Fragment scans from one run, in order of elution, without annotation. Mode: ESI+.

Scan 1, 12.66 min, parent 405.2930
x=405.292 y=100
x=360.321 y=45
x=361.324 y=18
x=283.054 y=14
x=233.155 y=13
x=93.070 y=12
x=389.296 y=11
x=180.068 y=11
x=330.081 y=11
x=154.981 y=11
x=222.997 y=11
x=175.151 y=10
x=237.056 y=10
x=345.186 y=10
x=211.031 y=10
x=217.039 y=10
x=281.074 y=10
x=293.247 y=10
x=188.072 y=10
x=138.061 y=10
x=179.144 y=10
x=113.001 y=10

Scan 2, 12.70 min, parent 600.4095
x=221.151 y=100
x=165.089 y=42
x=440.284 y=38
x=340.235 y=34
x=299.195 y=33
x=420.290 y=24
x=341.241 y=22
x=195.114 y=21
x=147.079 y=20
x=301.207 y=20
x=203.139 y=20
x=365.244 y=20
x=105.068 y=20
x=313.209 y=20
x=222.151 y=19
x=339.223 y=19
x=175.108 y=18
x=207.138 y=18
x=147.116 y=18
x=145.102 y=17
x=411.250 y=17
x=157.101 y=17

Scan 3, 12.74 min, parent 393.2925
x=393.295 y=100
x=169.052 y=17
x=149.022 y=16
x=349.234 y=15
x=173.008 y=13
x=179.035 y=13
x=391.236 y=11
x=98.098 y=11
x=161.156 y=11
x=381.243 y=10
x=377.171 y=10
x=247.235 y=10
x=131.089 y=10
x=149.004 y=10
x=153.000 y=10
x=364.194 y=10
x=321.242 y=10
x=141.022 y=9
x=159.028 y=9
x=167.037 y=9
x=352.272 y=9
x=158.970 y=9

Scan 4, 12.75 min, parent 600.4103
x=221.152 y=100
x=340.235 y=54
x=165.089 y=43
x=203.141 y=35
x=145.099 y=33
x=181.121 y=30
x=133.098 y=25
x=520.348 y=22
x=247.166 y=21
x=299.197 y=21
x=325.211 y=20
x=157.098 y=19
x=352.237 y=18
x=440.284 y=18
x=312.201 y=17
x=183.112 y=16
x=107.086 y=16
x=147.080 y=15
x=171.116 y=15
x=274.189 y=15
x=189.126 y=15
x=441.293 y=15

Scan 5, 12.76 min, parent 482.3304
x=482.331 y=100
x=319.259 y=39
x=310.976 y=31
x=284.967 y=29
x=320.978 y=28
x=316.963 y=25
x=300.986 y=25
x=254.958 y=23
x=318.987 y=23
x=333.008 y=22
x=276.968 y=21
x=302.977 y=21
x=320.258 y=21
x=401.073 y=20
x=291.979 y=20
x=216.921 y=20
x=366.028 y=19
x=183.916 y=18
x=227.100 y=18
x=266.982 y=18
x=285.974 y=17
x=335.996 y=17

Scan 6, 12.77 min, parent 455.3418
x=165.089 y=100
x=455.339 y=85
x=172.049 y=38
x=191.102 y=38
x=453.307 y=34
x=163.111 y=27
x=203.174 y=26
x=149.130 y=25
x=175.146 y=25
x=305.280 y=25
x=175.108 y=25
x=215.107 y=24
x=140.068 y=24
x=330.174 y=23
x=205.120 y=23
x=413.333 y=21
x=173.052 y=19
x=130.085 y=15
x=166.085 y=15
x=213.079 y=15
x=171.019 y=15
x=137.092 y=15

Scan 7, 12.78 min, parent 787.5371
x=787.538 y=100
x=184.070 y=13
x=395.248 y=7
x=446.290 y=6
x=506.317 y=5
x=785.533 y=4
x=691.484 y=4
x=102.071 y=4
x=292.220 y=4
x=772.945 y=4
x=405.300 y=3
x=406.331 y=3
x=465.369 y=3
x=264.261 y=3
x=784.883 y=3
x=187.027 y=3
x=252.122 y=3
x=293.233 y=3
x=321.239 y=3
x=204.089 y=3
x=239.052 y=3
x=71.907 y=3

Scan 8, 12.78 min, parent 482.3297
x=482.331 y=100
x=310.987 y=40
x=335.971 y=32
x=403.088 y=32
x=338.015 y=30
x=250.945 y=29
x=266.932 y=29
x=313.262 y=27
x=345.000 y=25
x=268.954 y=25
x=306.976 y=24
x=303.001 y=24
x=280.932 y=23
x=327.994 y=23
x=351.019 y=23
x=288.969 y=22
x=379.028 y=22
x=288.920 y=22
x=311.979 y=22
x=244.952 y=22
x=296.968 y=22
x=187.064 y=22

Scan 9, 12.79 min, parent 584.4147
x=109.101 y=100
x=145.100 y=61
x=221.148 y=46
x=157.100 y=42
x=197.129 y=40
x=171.116 y=39
x=159.116 y=36
x=209.128 y=32
x=185.131 y=32
x=173.129 y=31
x=183.113 y=31
x=223.145 y=29
x=133.100 y=29
x=211.143 y=26
x=119.085 y=25
x=175.147 y=24
x=143.086 y=23
x=147.115 y=23
x=125.095 y=22
x=225.160 y=21
x=169.098 y=21
x=207.115 y=20

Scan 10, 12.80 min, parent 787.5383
x=787.534 y=100
x=184.072 y=26
x=785.511 y=9
x=395.250 y=8
x=692.506 y=7
x=499.221 y=5
x=504.322 y=5
x=309.275 y=5
x=551.364 y=5
x=211.140 y=5
x=361.211 y=5
x=415.276 y=5
x=556.215 y=5
x=298.863 y=5
x=346.117 y=5
x=708.438 y=5
x=186.065 y=5
x=345.233 y=5
x=251.031 y=5
x=296.370 y=5
x=489.340 y=5
x=340.134 y=4

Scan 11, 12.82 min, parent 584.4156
x=109.101 y=100
x=145.100 y=57
x=157.099 y=43
x=133.100 y=42
x=183.114 y=35
x=119.085 y=34
x=209.129 y=33
x=197.130 y=32
x=159.115 y=30
x=221.150 y=29
x=199.146 y=29
x=147.115 y=27
x=173.130 y=27
x=125.096 y=26
x=187.144 y=25
x=211.146 y=24
x=161.130 y=24
x=143.085 y=24
x=171.115 y=23
x=107.086 y=22
x=201.162 y=22
x=175.147 y=20

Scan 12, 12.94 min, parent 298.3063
x=298.306 y=100
x=135.117 y=16
x=254.287 y=14
x=202.875 y=13
x=187.109 y=12
x=210.105 y=12
x=258.161 y=11
x=117.960 y=11
x=109.099 y=11
x=228.886 y=11
x=50.931 y=10
x=279.171 y=10
x=102.091 y=10
x=280.300 y=10
x=137.131 y=10
x=203.868 y=10
x=208.081 y=10
x=149.131 y=10
x=176.987 y=9
x=211.880 y=9
x=161.097 y=9
x=193.148 y=9

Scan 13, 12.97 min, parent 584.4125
x=299.134 y=100
x=300.141 y=12
x=145.098 y=9
x=239.173 y=8
x=209.135 y=8
x=151.105 y=8
x=147.110 y=7
x=193.101 y=7
x=387.302 y=7
x=286.126 y=7
x=96.999 y=7
x=109.100 y=7
x=221.151 y=7
x=125.099 y=7
x=157.100 y=6
x=279.211 y=6
x=175.146 y=6
x=229.159 y=6
x=523.378 y=6
x=462.226 y=6
x=210.142 y=6
x=117.066 y=6

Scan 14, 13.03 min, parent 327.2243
x=327.227 y=100
x=215.886 y=19
x=233.899 y=18
x=325.209 y=17
x=119.955 y=16
x=245.872 y=15
x=261.898 y=13
x=235.892 y=13
x=251.907 y=13
x=212.883 y=12
x=151.105 y=12
x=192.866 y=11
x=246.897 y=11
x=256.886 y=11
x=180.172 y=10
x=175.143 y=10
x=133.097 y=9
x=179.090 y=9
x=199.144 y=9
x=263.903 y=9
x=155.139 y=9
x=243.876 y=9

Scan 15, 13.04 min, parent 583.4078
x=299.135 y=100
x=300.142 y=20
x=147.117 y=11
x=119.087 y=10
x=271.139 y=8
x=157.098 y=7
x=236.151 y=7
x=219.134 y=7
x=269.103 y=6
x=165.087 y=6
x=175.143 y=6
x=235.143 y=6
x=134.105 y=6
x=211.148 y=6
x=195.115 y=6
x=171.113 y=5
x=185.126 y=5
x=293.165 y=5
x=147.081 y=5
x=159.080 y=5
x=286.124 y=5
x=183.114 y=5

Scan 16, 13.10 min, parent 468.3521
x=468.350 y=100
x=339.185 y=17
x=186.059 y=16
x=201.962 y=14
x=203.122 y=13
x=290.236 y=12
x=173.131 y=12
x=306.290 y=12
x=216.927 y=11
x=231.144 y=11
x=343.965 y=11
x=419.320 y=11
x=305.267 y=11
x=361.782 y=11
x=207.067 y=10
x=290.148 y=10
x=187.143 y=10
x=126.015 y=10
x=296.962 y=10
x=169.000 y=10
x=217.188 y=10
x=261.220 y=10

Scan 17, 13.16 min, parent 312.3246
x=312.323 y=100
x=310.304 y=30
x=111.119 y=14
x=135.974 y=12
x=281.785 y=12
x=273.176 y=12
x=163.003 y=12
x=144.172 y=11
x=136.035 y=11
x=242.238 y=10
x=200.857 y=10
x=149.092 y=10
x=243.282 y=10
x=156.992 y=9
x=170.155 y=9
x=171.009 y=9
x=176.982 y=9
x=275.025 y=9
x=146.023 y=9
x=184.983 y=9
x=223.140 y=9
x=126.123 y=9

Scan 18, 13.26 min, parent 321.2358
x=138.088 y=100
x=177.125 y=98
x=287.229 y=87
x=133.974 y=72
x=173.129 y=66
x=147.118 y=62
x=145.109 y=61
x=183.124 y=61
x=259.241 y=60
x=273.219 y=60
x=274.232 y=60
x=277.115 y=60
x=243.139 y=58
x=190.091 y=57
x=261.872 y=57
x=159.114 y=56
x=163.069 y=56
x=221.146 y=56
x=319.288 y=56
x=203.885 y=55
x=135.113 y=54
x=284.233 y=52

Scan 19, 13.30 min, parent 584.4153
x=299.136 y=100
x=286.128 y=28
x=300.139 y=19
x=160.086 y=11
x=301.149 y=10
x=287.132 y=9
x=297.119 y=7
x=197.131 y=7
x=227.116 y=7
x=157.100 y=6
x=209.132 y=6
x=145.099 y=6
x=143.086 y=5
x=221.151 y=5
x=175.146 y=5
x=211.150 y=5
x=288.139 y=5
x=271.106 y=4
x=171.114 y=4
x=119.087 y=4
x=133.098 y=4
x=273.186 y=4

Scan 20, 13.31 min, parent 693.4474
x=693.448 y=100
x=437.210 y=21
x=321.235 y=20
x=203.031 y=20
x=691.586 y=16
x=505.341 y=15
x=691.442 y=14
x=323.244 y=13
x=76.035 y=13
x=179.873 y=13
x=550.511 y=12
x=345.245 y=12
x=416.682 y=12
x=438.213 y=12
x=221.152 y=11
x=95.098 y=11
x=691.369 y=11
x=281.221 y=11
x=312.113 y=11
x=204.030 y=11
x=506.344 y=11
x=393.189 y=11

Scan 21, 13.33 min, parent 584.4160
x=299.136 y=100
x=160.087 y=60
x=145.099 y=29
x=286.128 y=25
x=197.129 y=23
x=301.149 y=21
x=183.114 y=18
x=300.136 y=18
x=195.113 y=17
x=159.116 y=16
x=157.099 y=16
x=133.100 y=15
x=175.146 y=15
x=131.085 y=15
x=119.084 y=15
x=286.188 y=15
x=209.132 y=13
x=169.099 y=12
x=105.069 y=12
x=211.145 y=12
x=171.116 y=11
x=139.111 y=11

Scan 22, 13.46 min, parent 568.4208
x=145.101 y=100
x=157.100 y=61
x=119.085 y=56
x=105.070 y=55
x=133.101 y=53
x=197.130 y=51
x=175.147 y=48
x=171.115 y=47
x=211.146 y=46
x=209.129 y=44
x=183.114 y=43
x=159.116 y=42
x=173.131 y=39
x=185.131 y=38
x=131.084 y=38
x=338.255 y=35
x=147.115 y=32
x=107.085 y=31
x=191.139 y=31
x=143.084 y=30
x=169.100 y=26
x=121.100 y=24

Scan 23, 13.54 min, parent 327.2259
x=327.227 y=100
x=210.880 y=16
x=256.265 y=16
x=230.863 y=16
x=252.874 y=15
x=235.890 y=14
x=153.003 y=13
x=325.207 y=13
x=325.249 y=13
x=169.058 y=12
x=115.963 y=12
x=118.973 y=11
x=149.026 y=11
x=125.092 y=11
x=149.099 y=10
x=177.088 y=10
x=170.111 y=10
x=139.105 y=10
x=225.169 y=10
x=314.051 y=10
x=103.080 y=10
x=220.865 y=10

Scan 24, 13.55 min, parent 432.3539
x=191.103 y=100
x=151.075 y=64
x=192.106 y=41
x=164.081 y=39
x=152.079 y=29
x=205.118 y=26
x=189.088 y=26
x=135.080 y=22
x=165.087 y=22
x=177.089 y=19
x=109.102 y=19
x=169.025 y=18
x=351.198 y=16
x=295.295 y=16
x=123.121 y=15
x=416.161 y=15
x=204.053 y=15
x=296.305 y=14
x=122.111 y=13
x=377.044 y=13
x=145.948 y=13
x=128.974 y=13

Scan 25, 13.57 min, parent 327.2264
x=327.228 y=100
x=245.875 y=23
x=325.209 y=22
x=233.897 y=17
x=220.869 y=17
x=230.872 y=15
x=263.894 y=15
x=235.888 y=15
x=256.260 y=14
x=243.885 y=14
x=214.879 y=13
x=215.887 y=12
x=170.996 y=12
x=222.859 y=12
x=192.873 y=12
x=261.895 y=12
x=238.879 y=12
x=133.977 y=11
x=133.028 y=10
x=225.098 y=10
x=133.095 y=10
x=138.129 y=10

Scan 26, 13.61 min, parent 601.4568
x=601.454 y=100
x=599.469 y=29
x=373.291 y=21
x=235.202 y=18
x=419.434 y=17
x=421.145 y=17
x=515.267 y=17
x=584.473 y=17
x=409.290 y=16
x=95.051 y=16
x=195.125 y=15
x=167.081 y=15
x=177.032 y=15
x=249.196 y=15
x=265.187 y=15
x=138.057 y=15
x=197.141 y=15
x=279.225 y=15
x=339.278 y=15
x=160.060 y=14
x=93.068 y=14
x=228.027 y=14

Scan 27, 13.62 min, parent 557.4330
x=557.433 y=100
x=555.389 y=12
x=365.242 y=6
x=105.071 y=5
x=281.939 y=5
x=553.425 y=5
x=175.149 y=5
x=209.083 y=5
x=315.289 y=5
x=178.132 y=5
x=494.667 y=5
x=298.026 y=5
x=175.112 y=5
x=253.269 y=4
x=291.250 y=4
x=342.989 y=4
x=541.445 y=4
x=363.039 y=4
x=197.125 y=4
x=101.068 y=4
x=180.869 y=4
x=137.057 y=4

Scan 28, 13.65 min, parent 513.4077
x=513.408 y=100
x=430.109 y=5
x=393.231 y=4
x=392.810 y=4
x=219.170 y=3
x=98.984 y=3
x=511.716 y=3
x=238.896 y=3
x=312.152 y=3
x=511.434 y=3
x=206.133 y=3
x=102.065 y=3
x=187.037 y=3
x=225.045 y=3
x=301.132 y=3
x=510.503 y=3
x=294.276 y=3
x=341.375 y=3
x=511.123 y=3
x=244.931 y=3
x=256.254 y=3
x=343.223 y=3

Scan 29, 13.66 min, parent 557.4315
x=557.432 y=100
x=284.296 y=8
x=422.696 y=8
x=131.046 y=7
x=145.097 y=7
x=255.193 y=7
x=555.380 y=7
x=354.159 y=7
x=189.090 y=7
x=271.281 y=7
x=554.281 y=7
x=189.016 y=7
x=389.202 y=7
x=153.012 y=7
x=317.226 y=7
x=326.896 y=7
x=320.911 y=6
x=137.977 y=6
x=533.293 y=6
x=421.283 y=6
x=223.062 y=6
x=285.135 y=6

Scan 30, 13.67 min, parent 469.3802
x=469.381 y=100
x=467.524 y=5
x=171.007 y=3
x=264.262 y=3
x=459.876 y=3
x=401.171 y=3
x=457.781 y=3
x=113.003 y=2
x=161.128 y=2
x=414.894 y=2
x=281.085 y=2
x=452.979 y=2
x=174.093 y=2
x=305.192 y=2
x=328.991 y=2
x=184.026 y=2
x=282.276 y=2
x=144.084 y=2
x=257.076 y=2
x=422.365 y=2
x=435.842 y=2
x=200.972 y=2

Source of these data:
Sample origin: Homo sapiens
Mass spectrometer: maXis
Study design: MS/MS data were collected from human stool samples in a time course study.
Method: maXis instrument, MS/MS
Material: stool
Title: Human Stool Study from Human Stool
MassIVE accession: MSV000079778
